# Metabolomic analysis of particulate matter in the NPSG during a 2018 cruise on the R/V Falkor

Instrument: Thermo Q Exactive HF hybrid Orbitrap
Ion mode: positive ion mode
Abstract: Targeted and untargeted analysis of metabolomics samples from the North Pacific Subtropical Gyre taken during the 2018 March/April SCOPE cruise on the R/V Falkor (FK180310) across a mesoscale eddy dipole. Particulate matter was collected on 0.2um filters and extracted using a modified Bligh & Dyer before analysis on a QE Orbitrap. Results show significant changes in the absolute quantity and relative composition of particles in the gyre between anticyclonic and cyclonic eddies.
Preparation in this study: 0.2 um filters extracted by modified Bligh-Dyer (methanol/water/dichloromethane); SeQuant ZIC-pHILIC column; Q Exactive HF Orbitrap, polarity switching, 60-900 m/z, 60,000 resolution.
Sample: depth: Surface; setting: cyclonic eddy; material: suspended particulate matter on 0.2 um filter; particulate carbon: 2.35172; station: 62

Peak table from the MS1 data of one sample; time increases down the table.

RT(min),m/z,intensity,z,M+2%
3.17,278.196,6.9e4,-,-
3.17,149.082,5.2e4,-,-
3.19,125.079,1.1e5,-,-
3.19,244.118,5.8e4,-,-
3.20,113.071,8.8e4,-,-
3.20,327.142,8.4e4,-,-
3.20,120.973,6.8e4,-,-
3.22,172.091,1.5e5,-,-
3.22,154.080,1.4e5,-,-
3.22,354.212,7.1e4,-,-
3.22,103.087,6.7e4,-,-
3.22,462.270,6.6e4,-,-
3.22,478.302,6.1e4,-,-
3.22,143.107,6.0e4,-,-
3.22,426.270,5.7e4,-,-
3.22,173.117,5.1e4,-,-
3.24,338.181,6.3e4,-,-
3.24,182.032,5.2e4,-,-
3.25,362.254,7.2e4,-,-
3.25,406.208,6.1e4,-,-
3.25,379.216,5.8e4,-,-
3.25,359.207,5.4e4,-,-
3.27,273.095,1.2e5,-,-
3.27,383.153,1.1e5,-,-
3.27,125.043,8.3e4,-,-
3.27,345.191,7.0e4,-,-
3.27,288.217,6.4e4,-,-
3.27,259.154,6.4e4,-,-
3.28,341.158,1.3e5,-,-
3.28,127.033,1.1e5,-,-
3.28,399.200,7.8e4,-,-
3.28,448.291,5.4e4,-,-
3.28,101.108,5.3e4,-,-
3.28,127.112,5.2e4,-,-
3.30,126.092,6.8e4,-,-
3.30,119.069,6.2e4,-,-
3.30,96.089,6.1e4,-,-
3.30,291.164,5.4e4,-,-
3.31,194.067,1.2e5,-,-
3.33,140.107,6.2e4,-,-
